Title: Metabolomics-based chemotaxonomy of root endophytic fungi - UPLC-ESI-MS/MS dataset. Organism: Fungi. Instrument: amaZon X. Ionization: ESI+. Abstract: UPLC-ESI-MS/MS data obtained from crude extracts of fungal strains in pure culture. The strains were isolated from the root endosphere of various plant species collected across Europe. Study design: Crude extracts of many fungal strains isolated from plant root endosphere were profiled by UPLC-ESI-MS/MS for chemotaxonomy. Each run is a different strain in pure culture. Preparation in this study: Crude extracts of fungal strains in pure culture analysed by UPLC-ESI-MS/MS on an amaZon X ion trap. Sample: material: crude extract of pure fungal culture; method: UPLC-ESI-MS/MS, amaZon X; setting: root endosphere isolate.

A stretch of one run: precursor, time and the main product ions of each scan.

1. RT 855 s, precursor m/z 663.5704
| m/z | rel. int. |
|---|---|
| 207.960 | 12 |
| 362.967 | 11 |
| 381.012 | 13 |
| 383.067 | 17 |
| 404.995 | 14 |
| 481.001 | 15 |
| 489.204 | 55 |
| 495.195 | 34 |
| 523.368 | 27 |
| 545.320 | 13 |
| 549.186 | 17 |
| 551.255 | 100 |
| 552.088 | 11 |
| 603.344 | 12 |
| 607.334 | 88 |
| 629.459 | 10 |
| 645.244 | 11 |
| 661.430 | 14 |

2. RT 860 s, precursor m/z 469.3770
| m/z | rel. int. |
|---|---|
| 177.116 | 28 |
| 225.084 | 49 |
| 270.211 | 26 |
| 271.022 | 43 |
| 283.162 | 97 |
| 295.116 | 27 |
| 300.148 | 52 |
| 326.023 | 27 |
| 326.877 | 46 |
| 329.022 | 26 |
| 379.209 | 41 |
| 412.897 | 31 |
| 420.992 | 28 |
| 449.021 | 28 |
| 450.176 | 100 |
| 451.219 | 51 |
| 453.240 | 26 |
| 459.116 | 56 |

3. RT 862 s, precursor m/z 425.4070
| m/z | rel. int. |
|---|---|
| 157.116 | 29 |
| 163.115 | 17 |
| 208.991 | 26 |
| 226.147 | 18 |
| 239.083 | 14 |
| 243.116 | 18 |
| 246.959 | 18 |
| 250.022 | 22 |
| 266.959 | 19 |
| 299.038 | 15 |
| 381.335 | 26 |
| 388.334 | 24 |
| 405.365 | 13 |
| 405.979 | 24 |
| 407.146 | 100 |
| 408.141 | 22 |
| 409.053 | 28 |
| 412.709 | 23 |

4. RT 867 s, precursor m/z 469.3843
| m/z | rel. int. |
|---|---|
| 177.035 | 75 |
| 212.084 | 32 |
| 225.226 | 53 |
| 230.124 | 19 |
| 238.928 | 13 |
| 257.123 | 18 |
| 283.008 | 39 |
| 287.057 | 13 |
| 327.246 | 13 |
| 342.116 | 24 |
| 359.178 | 14 |
| 423.479 | 13 |
| 434.053 | 13 |
| 449.240 | 15 |
| 450.389 | 22 |
| 451.129 | 100 |
| 452.070 | 63 |
| 453.147 | 15 |

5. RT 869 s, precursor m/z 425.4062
| m/z | rel. int. |
|---|---|
| 219.022 | 17 |
| 231.959 | 16 |
| 244.044 | 45 |
| 314.115 | 42 |
| 315.054 | 39 |
| 324.964 | 34 |
| 338.991 | 24 |
| 342.001 | 16 |
| 342.959 | 29 |
| 347.084 | 39 |
| 351.241 | 36 |
| 357.209 | 21 |
| 377.983 | 16 |
| 405.209 | 19 |
| 406.806 | 26 |
| 407.151 | 100 |
| 407.865 | 22 |
| 409.115 | 13 |

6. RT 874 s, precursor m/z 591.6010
| m/z | rel. int. |
|---|---|
| 195.017 | 24 |
| 241.100 | 36 |
| 335.053 | 78 |
| 336.035 | 22 |
| 338.366 | 24 |
| 447.232 | 27 |
| 448.089 | 26 |
| 530.385 | 23 |
| 532.291 | 35 |
| 533.246 | 31 |
| 546.123 | 27 |
| 564.178 | 24 |
| 571.400 | 38 |
| 572.946 | 44 |
| 573.280 | 100 |
| 573.443 | 25 |
| 574.398 | 51 |
| 589.416 | 84 |

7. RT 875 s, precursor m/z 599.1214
| m/z | rel. int. |
|---|---|
| 173.053 | 22 |
| 279.125 | 22 |
| 308.935 | 28 |
| 316.988 | 89 |
| 328.067 | 40 |
| 343.009 | 60 |
| 370.984 | 40 |
| 425.022 | 22 |
| 439.083 | 29 |
| 451.025 | 28 |
| 475.142 | 28 |
| 520.001 | 23 |
| 524.243 | 30 |
| 578.615 | 23 |
| 579.281 | 22 |
| 579.567 | 38 |
| 580.317 | 58 |
| 581.284 | 100 |

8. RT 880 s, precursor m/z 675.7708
| m/z | rel. int. |
|---|---|
| 284.987 | 26 |
| 329.048 | 8 |
| 335.988 | 9 |
| 388.990 | 100 |
| 389.935 | 18 |
| 419.054 | 60 |
| 419.982 | 9 |
| 463.126 | 12 |
| 515.125 | 7 |
| 541.250 | 91 |
| 542.166 | 13 |
| 543.099 | 10 |
| 563.184 | 10 |
| 645.318 | 7 |
| 655.336 | 11 |
| 656.398 | 9 |
| 657.332 | 22 |
| 658.309 | 18 |

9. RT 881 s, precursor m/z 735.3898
| m/z | rel. int. |
|---|---|
| 385.106 | 30 |
| 501.213 | 64 |
| 502.250 | 29 |
| 503.266 | 8 |
| 515.135 | 4 |
| 517.283 | 8 |
| 518.209 | 5 |
| 519.204 | 53 |
| 520.183 | 15 |
| 520.332 | 6 |
| 533.116 | 5 |
| 635.473 | 4 |
| 652.217 | 3 |
| 652.588 | 6 |
| 653.363 | 100 |
| 654.345 | 32 |
| 656.243 | 4 |
| 731.497 | 7 |

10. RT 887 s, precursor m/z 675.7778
| m/z | rel. int. |
|---|---|
| 283.136 | 44 |
| 342.022 | 42 |
| 389.007 | 90 |
| 390.994 | 33 |
| 419.054 | 50 |
| 420.001 | 44 |
| 421.011 | 41 |
| 460.086 | 50 |
| 489.192 | 54 |
| 501.202 | 67 |
| 531.209 | 50 |
| 541.224 | 100 |
| 543.268 | 34 |
| 555.280 | 44 |
| 585.389 | 43 |
| 601.355 | 36 |
| 605.362 | 57 |
| 657.394 | 52 |

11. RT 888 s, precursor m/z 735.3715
| m/z | rel. int. |
|---|---|
| 297.119 | 20 |
| 385.074 | 31 |
| 387.054 | 27 |
| 453.114 | 23 |
| 496.154 | 24 |
| 501.287 | 32 |
| 502.199 | 59 |
| 518.493 | 23 |
| 519.139 | 35 |
| 520.145 | 33 |
| 524.179 | 20 |
| 574.509 | 26 |
| 595.772 | 22 |
| 654.302 | 100 |
| 655.292 | 46 |
| 687.348 | 23 |
| 715.352 | 20 |
| 733.555 | 49 |

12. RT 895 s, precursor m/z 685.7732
| m/z | rel. int. |
|---|---|
| 273.084 | 35 |
| 287.147 | 44 |
| 333.119 | 38 |
| 344.134 | 36 |
| 354.740 | 55 |
| 404.178 | 45 |
| 405.034 | 100 |
| 418.334 | 42 |
| 432.897 | 26 |
| 450.256 | 39 |
| 509.147 | 28 |
| 515.088 | 73 |
| 595.365 | 24 |
| 643.459 | 28 |
| 664.653 | 36 |
| 664.834 | 77 |
| 666.647 | 28 |
| 668.373 | 23 |

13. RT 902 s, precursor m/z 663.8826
| m/z | rel. int. |
|---|---|
| 495.159 | 29 |
| 496.200 | 18 |
| 551.255 | 100 |
| 552.250 | 34 |
| 553.364 | 1 |
| 607.340 | 92 |
| 607.858 | 2 |
| 608.296 | 24 |

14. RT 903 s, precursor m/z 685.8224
| m/z | rel. int. |
|---|---|
| 309.336 | 39 |
| 416.125 | 4 |
| 427.989 | 34 |
| 438.521 | 81 |
| 497.334 | 56 |
| 563.303 | 100 |
| 666.335 | 39 |
| 683.366 | 96 |

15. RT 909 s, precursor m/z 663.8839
| m/z | rel. int. |
|---|---|
| 495.190 | 32 |
| 496.191 | 22 |
| 551.278 | 86 |
| 552.246 | 34 |
| 607.341 | 100 |
| 607.908 | 3 |
| 608.327 | 30 |

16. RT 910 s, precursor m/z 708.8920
| m/z | rel. int. |
|---|---|
| 551.250 | 5 |
| 552.296 | 6 |
| 607.351 | 42 |
| 608.325 | 21 |
| 663.403 | 100 |
| 664.389 | 34 |

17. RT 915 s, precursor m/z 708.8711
| m/z | rel. int. |
|---|---|
| 551.267 | 7 |
| 552.260 | 4 |
| 607.349 | 42 |
| 608.353 | 19 |
| 663.434 | 100 |
| 663.872 | 2 |
| 664.363 | 39 |

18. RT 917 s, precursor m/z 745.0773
| m/z | rel. int. |
|---|---|
| 366.022 | 2 |
| 397.115 | 1 |
| 473.240 | 1 |
| 552.206 | 2 |
| 589.428 | 2 |
| 607.313 | 13 |
| 608.350 | 6 |
| 609.370 | 1 |
| 663.439 | 100 |
| 664.407 | 54 |
| 665.397 | 8 |
| 666.337 | 4 |
| 675.406 | 3 |
| 738.959 | 3 |
| 739.497 | 1 |
| 740.778 | 2 |
| 742.461 | 2 |
| 742.893 | 2 |

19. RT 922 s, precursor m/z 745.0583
| m/z | rel. int. |
|---|---|
| 210.147 | 3 |
| 372.084 | 2 |
| 372.974 | 3 |
| 399.117 | 2 |
| 436.897 | 2 |
| 495.303 | 2 |
| 546.332 | 5 |
| 607.436 | 10 |
| 608.307 | 6 |
| 608.501 | 2 |
| 619.303 | 2 |
| 619.681 | 2 |
| 663.415 | 100 |
| 664.077 | 4 |
| 664.403 | 44 |
| 665.382 | 14 |
| 666.419 | 4 |
| 742.554 | 2 |

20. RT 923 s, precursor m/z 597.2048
| m/z | rel. int. |
|---|---|
| 252.866 | 23 |
| 262.772 | 20 |
| 317.067 | 100 |
| 327.001 | 23 |
| 367.397 | 22 |
| 439.366 | 24 |
| 480.950 | 29 |
| 491.172 | 20 |
| 497.272 | 78 |
| 537.229 | 24 |
| 550.403 | 29 |
| 551.233 | 17 |
| 555.397 | 20 |
| 578.247 | 43 |
| 579.241 | 47 |
| 579.527 | 17 |
| 594.245 | 16 |
| 595.421 | 67 |

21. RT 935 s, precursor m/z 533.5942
| m/z | rel. int. |
|---|---|
| 150.966 | 4 |
| 173.016 | 4 |
| 194.969 | 8 |
| 253.071 | 100 |
| 270.147 | 7 |
| 320.102 | 5 |
| 347.116 | 6 |
| 357.176 | 8 |
| 361.029 | 4 |
| 369.067 | 7 |
| 448.240 | 4 |
| 449.060 | 9 |
| 450.175 | 5 |
| 464.959 | 4 |
| 515.251 | 24 |
| 515.657 | 6 |
| 516.318 | 9 |
| 531.328 | 17 |

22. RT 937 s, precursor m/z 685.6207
| m/z | rel. int. |
|---|---|
| 200.928 | 42 |
| 349.022 | 44 |
| 377.191 | 46 |
| 428.835 | 45 |
| 430.929 | 38 |
| 435.335 | 47 |
| 544.366 | 40 |
| 545.210 | 49 |
| 580.116 | 73 |
| 615.440 | 41 |
| 618.360 | 39 |
| 640.189 | 65 |
| 653.501 | 59 |
| 658.865 | 66 |
| 666.896 | 67 |
| 667.424 | 55 |
| 668.399 | 49 |
| 683.355 | 100 |

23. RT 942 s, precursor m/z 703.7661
| m/z | rel. int. |
|---|---|
| 309.147 | 18 |
| 375.089 | 22 |
| 388.971 | 80 |
| 389.935 | 35 |
| 392.053 | 31 |
| 415.147 | 21 |
| 418.985 | 70 |
| 420.057 | 26 |
| 438.022 | 23 |
| 503.141 | 48 |
| 504.215 | 18 |
| 563.275 | 18 |
| 566.265 | 17 |
| 569.269 | 100 |
| 569.438 | 30 |
| 673.450 | 24 |
| 674.473 | 32 |
| 701.729 | 24 |

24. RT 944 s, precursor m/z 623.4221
| m/z | rel. int. |
|---|---|
| 192.085 | 5 |
| 341.124 | 9 |
| 341.834 | 6 |
| 360.897 | 6 |
| 366.991 | 7 |
| 367.272 | 7 |
| 379.053 | 9 |
| 380.961 | 6 |
| 396.022 | 7 |
| 453.063 | 7 |
| 506.867 | 6 |
| 519.312 | 6 |
| 563.272 | 10 |
| 567.179 | 10 |
| 577.147 | 9 |
| 604.156 | 6 |
| 604.413 | 10 |
| 621.437 | 100 |

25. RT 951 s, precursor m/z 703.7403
| m/z | rel. int. |
|---|---|
| 210.084 | 40 |
| 226.147 | 58 |
| 283.248 | 80 |
| 392.054 | 38 |
| 445.090 | 54 |
| 459.022 | 42 |
| 503.293 | 100 |
| 505.085 | 44 |
| 520.648 | 59 |
| 529.270 | 62 |
| 557.366 | 62 |
| 563.242 | 38 |
| 569.378 | 77 |
| 621.448 | 74 |
| 622.460 | 53 |
| 635.412 | 60 |
| 674.803 | 42 |
| 701.304 | 54 |

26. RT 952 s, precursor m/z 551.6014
| m/z | rel. int. |
|---|---|
| 180.897 | 36 |
| 249.147 | 39 |
| 255.895 | 33 |
| 256.897 | 43 |
| 264.928 | 50 |
| 284.053 | 30 |
| 295.177 | 30 |
| 298.267 | 100 |
| 299.215 | 40 |
| 320.991 | 39 |
| 383.059 | 35 |
| 423.145 | 57 |
| 473.079 | 60 |
| 481.022 | 45 |
| 482.991 | 44 |
| 534.225 | 43 |
| 535.423 | 30 |
| 538.241 | 33 |

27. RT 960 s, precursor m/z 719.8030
| m/z | rel. int. |
|---|---|
| 277.022 | 45 |
| 283.022 | 33 |
| 299.022 | 28 |
| 307.115 | 64 |
| 319.053 | 35 |
| 434.837 | 28 |
| 437.178 | 33 |
| 503.083 | 45 |
| 517.209 | 61 |
| 551.059 | 55 |
| 577.448 | 77 |
| 589.491 | 39 |
| 599.369 | 100 |
| 599.525 | 36 |
| 622.928 | 27 |
| 640.100 | 32 |
| 716.023 | 46 |
| 716.775 | 27 |

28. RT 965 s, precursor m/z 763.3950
| m/z | rel. int. |
|---|---|
| 393.147 | 1 |
| 413.120 | 2 |
| 548.015 | 1 |
| 561.260 | 6 |
| 562.224 | 3 |
| 621.512 | 1 |
| 623.554 | 1 |
| 663.345 | 3 |
| 680.554 | 1 |
| 681.426 | 100 |
| 682.409 | 42 |
| 683.422 | 12 |
| 684.475 | 2 |
| 703.386 | 1 |
| 760.535 | 1 |

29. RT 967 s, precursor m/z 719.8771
| m/z | rel. int. |
|---|---|
| 281.081 | 40 |
| 296.961 | 25 |
| 310.991 | 18 |
| 379.116 | 19 |
| 430.709 | 24 |
| 467.022 | 19 |
| 487.147 | 22 |
| 530.272 | 20 |
| 554.397 | 19 |
| 577.535 | 23 |
| 599.480 | 59 |
| 600.264 | 29 |
| 601.469 | 26 |
| 637.244 | 18 |
| 672.373 | 100 |
| 673.389 | 21 |
| 686.397 | 18 |
| 702.712 | 21 |

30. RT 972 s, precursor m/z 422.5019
| m/z | rel. int. |
|---|---|
| 116.921 | 2 |
| 134.064 | 21 |
| 148.066 | 16 |
| 149.142 | 2 |
| 176.166 | 2 |
| 195.034 | 8 |
| 296.153 | 2 |
| 322.125 | 5 |
| 323.092 | 2 |
| 336.105 | 100 |
| 337.127 | 47 |
| 338.172 | 8 |
| 350.159 | 6 |
| 351.089 | 6 |
| 364.078 | 3 |
| 377.044 | 3 |
| 378.080 | 4 |
| 380.336 | 2 |

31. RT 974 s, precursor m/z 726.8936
| m/z | rel. int. |
|---|---|
| 331.085 | 5 |
| 413.108 | 8 |
| 429.202 | 8 |
| 460.241 | 5 |
| 530.334 | 5 |
| 543.202 | 13 |
| 551.367 | 5 |
| 561.091 | 5 |
| 561.348 | 9 |
| 598.241 | 5 |
| 623.524 | 5 |
| 663.412 | 8 |
| 663.566 | 5 |
| 667.550 | 5 |
| 681.019 | 8 |
| 681.407 | 100 |
| 682.374 | 31 |
| 724.670 | 8 |

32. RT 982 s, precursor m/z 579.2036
| m/z | rel. int. |
|---|---|
| 238.990 | 23 |
| 303.054 | 19 |
| 335.084 | 29 |
| 339.115 | 22 |
| 404.997 | 29 |
| 420.117 | 28 |
| 429.115 | 21 |
| 447.086 | 56 |
| 473.803 | 19 |
| 486.180 | 25 |
| 489.362 | 40 |
| 497.243 | 30 |
| 524.334 | 18 |
| 531.760 | 19 |
| 533.266 | 34 |
| 541.430 | 32 |
| 559.479 | 41 |
| 560.176 | 100 |

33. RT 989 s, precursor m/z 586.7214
| m/z | rel. int. |
|---|---|
| 371.069 | 2 |
| 418.136 | 1 |
| 419.099 | 1 |
| 474.183 | 84 |
| 475.181 | 36 |
| 530.266 | 100 |
| 530.823 | 1 |
| 531.223 | 27 |

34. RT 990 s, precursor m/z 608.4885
| m/z | rel. int. |
|---|---|
| 227.091 | 98 |
| 229.959 | 40 |
| 258.084 | 30 |
| 281.209 | 33 |
| 283.051 | 47 |
| 283.274 | 29 |
| 284.992 | 47 |
| 376.929 | 75 |
| 429.217 | 27 |
| 434.026 | 33 |
| 456.990 | 25 |
| 496.111 | 29 |
| 551.219 | 30 |
| 563.220 | 33 |
| 594.459 | 26 |
| 605.274 | 32 |
| 605.530 | 100 |
| 606.422 | 82 |

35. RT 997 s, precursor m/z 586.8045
| m/z | rel. int. |
|---|---|
| 280.991 | 1 |
| 283.222 | 2 |
| 326.981 | 3 |
| 333.133 | 2 |
| 334.996 | 4 |
| 370.957 | 11 |
| 371.940 | 2 |
| 408.871 | 2 |
| 418.140 | 2 |
| 474.156 | 61 |
| 475.177 | 21 |
| 526.303 | 2 |
| 530.233 | 100 |
| 531.286 | 26 |
| 532.495 | 2 |
| 567.359 | 6 |
| 568.301 | 2 |
| 569.188 | 5 |

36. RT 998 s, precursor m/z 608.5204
| m/z | rel. int. |
|---|---|
| 215.035 | 41 |
| 301.054 | 25 |
| 309.085 | 21 |
| 349.117 | 25 |
| 381.183 | 42 |
| 403.678 | 30 |
| 410.086 | 25 |
| 483.137 | 54 |
| 495.096 | 50 |
| 532.835 | 28 |
| 538.991 | 25 |
| 540.714 | 23 |
| 549.242 | 27 |
| 549.499 | 27 |
| 562.796 | 48 |
| 578.366 | 25 |
| 590.555 | 75 |
| 591.374 | 100 |

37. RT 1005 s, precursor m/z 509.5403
| m/z | rel. int. |
|---|---|
| 211.147 | 5 |
| 214.810 | 7 |
| 226.836 | 6 |
| 244.897 | 8 |
| 253.065 | 100 |
| 254.111 | 17 |
| 269.991 | 6 |
| 279.022 | 9 |
| 282.863 | 6 |
| 283.053 | 22 |
| 380.959 | 5 |
| 405.085 | 6 |
| 421.209 | 6 |
| 462.397 | 5 |
| 466.365 | 9 |
| 467.365 | 5 |
| 491.147 | 7 |
| 493.053 | 12 |

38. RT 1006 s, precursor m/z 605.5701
| m/z | rel. int. |
|---|---|
| 194.928 | 23 |
| 232.992 | 47 |
| 255.098 | 100 |
| 256.123 | 18 |
| 269.183 | 39 |
| 322.972 | 46 |
| 324.803 | 34 |
| 333.948 | 23 |
| 367.178 | 20 |
| 389.772 | 22 |
| 436.960 | 21 |
| 447.082 | 24 |
| 465.306 | 36 |
| 546.297 | 55 |
| 559.094 | 19 |
| 586.398 | 20 |
| 588.991 | 26 |
| 603.451 | 36 |

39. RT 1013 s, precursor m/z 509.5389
| m/z | rel. int. |
|---|---|
| 182.053 | 20 |
| 214.880 | 37 |
| 226.930 | 57 |
| 252.972 | 70 |
| 283.153 | 100 |
| 328.178 | 25 |
| 330.959 | 21 |
| 343.963 | 31 |
| 363.960 | 25 |
| 381.073 | 45 |
| 395.209 | 28 |
| 426.104 | 52 |
| 450.053 | 24 |
| 463.272 | 21 |
| 477.241 | 24 |
| 491.127 | 26 |
| 492.300 | 44 |
| 493.203 | 72 |

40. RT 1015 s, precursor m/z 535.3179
| m/z | rel. int. |
|---|---|
| 157.148 | 62 |
| 252.939 | 100 |
| 284.990 | 36 |
| 303.054 | 35 |
| 333.056 | 54 |
| 335.147 | 70 |
| 355.897 | 43 |
| 360.991 | 54 |
| 394.178 | 71 |
| 402.960 | 41 |
| 431.022 | 34 |
| 471.146 | 34 |
| 471.959 | 54 |
| 478.960 | 34 |
| 479.335 | 84 |
| 503.334 | 57 |
| 516.265 | 71 |
| 518.262 | 36 |

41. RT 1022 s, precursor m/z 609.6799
| m/z | rel. int. |
|---|---|
| 293.085 | 47 |
| 313.101 | 81 |
| 327.054 | 70 |
| 354.909 | 63 |
| 381.129 | 87 |
| 391.148 | 71 |
| 451.959 | 61 |
| 480.085 | 70 |
| 527.329 | 85 |
| 539.709 | 56 |
| 551.236 | 61 |
| 553.178 | 71 |
| 563.147 | 45 |
| 589.449 | 45 |
| 590.431 | 44 |
| 591.446 | 100 |
| 592.311 | 47 |
| 607.329 | 51 |

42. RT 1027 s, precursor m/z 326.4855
| m/z | rel. int. |
|---|---|
| 184.179 | 11 |
| 186.192 | 100 |
| 187.147 | 27 |
| 226.959 | 5 |
| 239.928 | 10 |
| 240.990 | 6 |
| 257.054 | 8 |
| 279.178 | 12 |
| 280.053 | 8 |
| 290.960 | 7 |

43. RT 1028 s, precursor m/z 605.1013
| m/z | rel. int. |
|---|---|
| 247.194 | 19 |
| 255.086 | 100 |
| 256.265 | 20 |
| 269.187 | 43 |
| 270.053 | 15 |
| 321.115 | 17 |
| 354.709 | 16 |
| 433.992 | 24 |
| 457.360 | 15 |
| 473.147 | 15 |
| 483.246 | 67 |
| 484.242 | 43 |
| 517.321 | 76 |
| 523.193 | 30 |
| 523.961 | 34 |
| 558.648 | 25 |
| 585.573 | 26 |
| 587.241 | 15 |

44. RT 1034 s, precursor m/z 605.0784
| m/z | rel. int. |
|---|---|
| 253.960 | 21 |
| 255.099 | 64 |
| 260.929 | 51 |
| 268.986 | 30 |
| 313.116 | 22 |
| 483.290 | 100 |
| 517.421 | 30 |
| 523.232 | 55 |
| 558.176 | 25 |
| 560.151 | 31 |
| 569.306 | 35 |
| 575.335 | 30 |
| 576.429 | 59 |
| 576.663 | 22 |
| 585.499 | 37 |
| 585.967 | 19 |
| 588.186 | 20 |
| 598.584 | 23 |

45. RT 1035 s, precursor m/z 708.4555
| m/z | rel. int. |
|---|---|
| 269.148 | 15 |
| 377.058 | 13 |
| 491.118 | 9 |
| 551.228 | 13 |
| 552.219 | 17 |
| 565.443 | 19 |
| 577.422 | 9 |
| 607.340 | 32 |
| 608.302 | 24 |
| 626.778 | 11 |
| 633.272 | 8 |
| 662.467 | 11 |
| 663.340 | 100 |
| 663.524 | 24 |
| 664.363 | 27 |
| 681.421 | 9 |
| 690.392 | 13 |
| 706.147 | 11 |

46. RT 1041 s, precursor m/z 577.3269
| m/z | rel. int. |
|---|---|
| 161.178 | 35 |
| 301.178 | 36 |
| 310.838 | 60 |
| 313.059 | 50 |
| 322.961 | 32 |
| 340.022 | 35 |
| 393.014 | 62 |
| 398.991 | 82 |
| 438.522 | 43 |
| 453.116 | 38 |
| 506.337 | 34 |
| 537.959 | 59 |
| 542.366 | 63 |
| 556.022 | 41 |
| 558.922 | 100 |
| 560.428 | 33 |
| 566.811 | 41 |
| 575.275 | 61 |

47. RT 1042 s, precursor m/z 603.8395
| m/z | rel. int. |
|---|---|
| 194.928 | 43 |
| 331.210 | 85 |
| 375.210 | 100 |
| 406.209 | 49 |
| 416.106 | 93 |
| 483.230 | 70 |
| 511.130 | 47 |
| 522.063 | 61 |
| 529.386 | 56 |
| 541.078 | 43 |
| 562.991 | 46 |
| 577.225 | 55 |
| 578.179 | 53 |
| 580.804 | 78 |
| 582.735 | 46 |
| 584.161 | 52 |
| 584.741 | 48 |
| 586.754 | 81 |

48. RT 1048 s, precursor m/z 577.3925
| m/z | rel. int. |
|---|---|
| 218.919 | 55 |
| 227.022 | 18 |
| 241.052 | 13 |
| 250.985 | 12 |
| 298.209 | 14 |
| 312.959 | 18 |
| 314.178 | 10 |
| 372.803 | 20 |
| 388.803 | 19 |
| 454.053 | 10 |
| 458.210 | 16 |
| 503.491 | 18 |
| 537.085 | 11 |
| 546.334 | 12 |
| 558.274 | 11 |
| 559.054 | 20 |
| 560.557 | 25 |
| 575.335 | 100 |

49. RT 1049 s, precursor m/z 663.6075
| m/z | rel. int. |
|---|---|
| 269.082 | 4 |
| 336.104 | 7 |
| 358.960 | 4 |
| 390.836 | 5 |
| 405.209 | 4 |
| 495.063 | 24 |
| 495.240 | 7 |
| 496.177 | 13 |
| 522.228 | 5 |
| 523.369 | 72 |
| 549.207 | 4 |
| 551.206 | 100 |
| 552.224 | 31 |
| 581.351 | 8 |
| 607.307 | 73 |
| 608.287 | 21 |
| 644.512 | 3 |
| 648.433 | 4 |

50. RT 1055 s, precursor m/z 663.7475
| m/z | rel. int. |
|---|---|
| 264.777 | 6 |
| 404.902 | 4 |
| 495.140 | 48 |
| 495.836 | 4 |
| 496.139 | 13 |
| 523.366 | 68 |
| 549.100 | 4 |
| 550.180 | 5 |
| 551.211 | 99 |
| 551.630 | 13 |
| 552.139 | 21 |
| 560.178 | 3 |
| 597.709 | 3 |
| 607.343 | 100 |
| 608.282 | 28 |
| 613.959 | 5 |
| 621.960 | 10 |
| 647.377 | 5 |

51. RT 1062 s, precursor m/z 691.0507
| m/z | rel. int. |
|---|---|
| 253.147 | 3 |
| 350.022 | 4 |
| 351.959 | 6 |
| 549.350 | 100 |
| 549.576 | 22 |
| 550.380 | 40 |
| 558.960 | 4 |
| 562.397 | 3 |
| 593.272 | 3 |
| 603.688 | 5 |
| 630.022 | 3 |
| 632.596 | 3 |
| 644.428 | 3 |
| 648.109 | 13 |
| 655.358 | 12 |
| 670.893 | 2 |
| 674.116 | 5 |
| 689.434 | 9 |

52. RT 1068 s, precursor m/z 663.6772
| m/z | rel. int. |
|---|---|
| 426.460 | 7 |
| 433.115 | 3 |
| 495.101 | 29 |
| 496.143 | 18 |
| 523.328 | 9 |
| 548.934 | 3 |
| 550.086 | 6 |
| 551.206 | 100 |
| 552.259 | 35 |
| 565.209 | 3 |
| 580.647 | 3 |
| 602.742 | 3 |
| 607.310 | 77 |
| 608.336 | 29 |
| 628.397 | 3 |
| 642.636 | 7 |
| 647.358 | 14 |
| 649.178 | 4 |

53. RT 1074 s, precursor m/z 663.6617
| m/z | rel. int. |
|---|---|
| 333.971 | 3 |
| 336.959 | 8 |
| 433.022 | 4 |
| 443.866 | 5 |
| 495.112 | 33 |
| 496.074 | 25 |
| 523.312 | 23 |
| 551.250 | 100 |
| 552.199 | 36 |
| 554.022 | 3 |
| 589.991 | 7 |
| 607.307 | 83 |
| 608.289 | 27 |
| 615.710 | 4 |
| 628.741 | 4 |
| 632.720 | 6 |
| 647.444 | 5 |
| 648.397 | 3 |

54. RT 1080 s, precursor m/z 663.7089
| m/z | rel. int. |
|---|---|
| 334.055 | 5 |
| 336.022 | 5 |
| 495.158 | 22 |
| 496.137 | 12 |
| 511.959 | 9 |
| 523.245 | 11 |
| 523.530 | 7 |
| 549.165 | 5 |
| 551.192 | 84 |
| 552.124 | 26 |
| 552.295 | 22 |
| 557.648 | 7 |
| 607.326 | 100 |
| 608.298 | 46 |
| 617.428 | 5 |
| 647.358 | 18 |
| 648.298 | 6 |
| 649.072 | 5 |

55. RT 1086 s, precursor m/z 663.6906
| m/z | rel. int. |
|---|---|
| 335.053 | 4 |
| 492.803 | 4 |
| 495.066 | 30 |
| 496.188 | 39 |
| 508.054 | 4 |
| 523.404 | 9 |
| 548.709 | 5 |
| 551.128 | 53 |
| 551.326 | 14 |
| 551.615 | 5 |
| 552.241 | 37 |
| 552.509 | 7 |
| 581.435 | 9 |
| 591.326 | 6 |
| 607.308 | 100 |
| 608.362 | 33 |
| 622.365 | 5 |
| 647.262 | 6 |

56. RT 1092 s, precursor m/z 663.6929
| m/z | rel. int. |
|---|---|
| 449.178 | 9 |
| 495.056 | 46 |
| 496.127 | 19 |
| 511.803 | 7 |
| 522.274 | 14 |
| 550.084 | 7 |
| 551.202 | 93 |
| 551.572 | 7 |
| 552.112 | 28 |
| 552.350 | 16 |
| 568.803 | 6 |
| 607.282 | 100 |
| 607.474 | 22 |
| 608.335 | 65 |
| 626.460 | 8 |
| 647.559 | 7 |
| 649.138 | 7 |
| 656.586 | 6 |

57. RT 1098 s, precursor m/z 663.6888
| m/z | rel. int. |
|---|---|
| 333.921 | 5 |
| 335.965 | 5 |
| 375.241 | 13 |
| 396.709 | 4 |
| 491.919 | 11 |
| 495.127 | 39 |
| 495.997 | 8 |
| 550.240 | 4 |
| 551.233 | 96 |
| 552.190 | 22 |
| 552.597 | 4 |
| 587.335 | 7 |
| 593.928 | 7 |
| 603.334 | 4 |
| 607.282 | 100 |
| 608.309 | 14 |
| 647.443 | 6 |
| 658.403 | 3 |

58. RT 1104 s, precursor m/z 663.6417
| m/z | rel. int. |
|---|---|
| 290.991 | 4 |
| 332.022 | 5 |
| 336.086 | 3 |
| 408.178 | 5 |
| 495.146 | 22 |
| 496.117 | 16 |
| 545.209 | 4 |
| 549.272 | 5 |
| 551.183 | 100 |
| 551.632 | 8 |
| 552.199 | 29 |
| 552.612 | 3 |
| 570.273 | 4 |
| 606.209 | 5 |
| 607.290 | 62 |
| 608.366 | 28 |
| 638.962 | 6 |
| 647.273 | 3 |

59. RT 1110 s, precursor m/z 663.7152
| m/z | rel. int. |
|---|---|
| 333.989 | 6 |
| 379.813 | 5 |
| 478.157 | 7 |
| 495.174 | 45 |
| 496.124 | 14 |
| 518.290 | 5 |
| 549.272 | 5 |
| 550.618 | 8 |
| 551.248 | 88 |
| 551.879 | 5 |
| 552.283 | 34 |
| 564.490 | 5 |
| 590.304 | 6 |
| 591.303 | 6 |
| 607.294 | 100 |
| 608.299 | 49 |
| 637.934 | 5 |
| 647.373 | 16 |

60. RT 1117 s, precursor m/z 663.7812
| m/z | rel. int. |
|---|---|
| 333.943 | 6 |
| 467.543 | 5 |
| 478.522 | 4 |
| 492.698 | 4 |
| 495.100 | 27 |
| 496.133 | 15 |
| 549.093 | 7 |
| 551.245 | 97 |
| 551.853 | 11 |
| 552.204 | 36 |
| 580.991 | 5 |
| 590.397 | 3 |
| 607.287 | 100 |
| 608.233 | 11 |
| 608.447 | 19 |
| 622.102 | 6 |
| 635.680 | 4 |
| 652.803 | 5 |

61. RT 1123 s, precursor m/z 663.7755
| m/z | rel. int. |
|---|---|
| 419.753 | 5 |
| 495.129 | 26 |
| 496.083 | 7 |
| 500.182 | 4 |
| 522.791 | 6 |
| 551.213 | 100 |
| 552.080 | 7 |
| 552.335 | 21 |
| 552.872 | 6 |
| 584.959 | 4 |
| 605.444 | 5 |
| 607.357 | 97 |
| 608.356 | 45 |
| 608.822 | 8 |
| 617.927 | 4 |
| 624.876 | 4 |
| 637.835 | 8 |
| 647.247 | 12 |

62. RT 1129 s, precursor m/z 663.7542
| m/z | rel. int. |
|---|---|
| 331.835 | 4 |
| 363.867 | 7 |
| 392.209 | 4 |
| 495.145 | 24 |
| 496.125 | 21 |
| 551.226 | 71 |
| 552.173 | 24 |
| 552.768 | 5 |
| 553.679 | 10 |
| 582.179 | 8 |
| 598.178 | 4 |
| 600.493 | 8 |
| 607.271 | 100 |
| 608.331 | 33 |
| 621.269 | 5 |
| 623.491 | 6 |
| 638.949 | 4 |
| 647.491 | 5 |

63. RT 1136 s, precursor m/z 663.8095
| m/z | rel. int. |
|---|---|
| 331.900 | 7 |
| 334.014 | 7 |
| 377.772 | 9 |
| 495.026 | 24 |
| 495.195 | 16 |
| 496.123 | 17 |
| 496.266 | 9 |
| 551.197 | 100 |
| 552.152 | 44 |
| 552.401 | 10 |
| 588.434 | 11 |
| 607.330 | 78 |
| 608.098 | 10 |
| 608.399 | 28 |
| 638.375 | 5 |
| 639.241 | 5 |
| 648.624 | 6 |
| 661.828 | 11 |

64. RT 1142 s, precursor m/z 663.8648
| m/z | rel. int. |
|---|---|
| 495.143 | 30 |
| 496.060 | 12 |
| 496.345 | 10 |
| 531.372 | 4 |
| 551.208 | 100 |
| 551.751 | 2 |
| 552.250 | 30 |
| 606.523 | 1 |
| 606.837 | 3 |
| 607.295 | 81 |
| 608.300 | 11 |
| 612.927 | 3 |
| 618.709 | 3 |

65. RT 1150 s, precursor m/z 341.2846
| m/z | rel. int. |
|---|---|
| 107.083 | 8 |
| 109.146 | 54 |
| 110.928 | 33 |
| 123.022 | 29 |
| 125.055 | 18 |
| 134.991 | 52 |
| 137.055 | 18 |
| 149.022 | 37 |
| 173.115 | 100 |
| 285.310 | 7 |
| 286.360 | 5 |
| 329.133 | 31 |

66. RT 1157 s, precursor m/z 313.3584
| m/z | rel. int. |
|---|---|
| 107.076 | 100 |
| 108.992 | 51 |
| 110.988 | 7 |
| 123.083 | 27 |
| 126.053 | 61 |
| 137.100 | 32 |
| 138.897 | 87 |
| 149.017 | 38 |
| 187.021 | 48 |
| 215.272 | 51 |
| 239.178 | 41 |
| 257.044 | 36 |
| 258.084 | 57 |
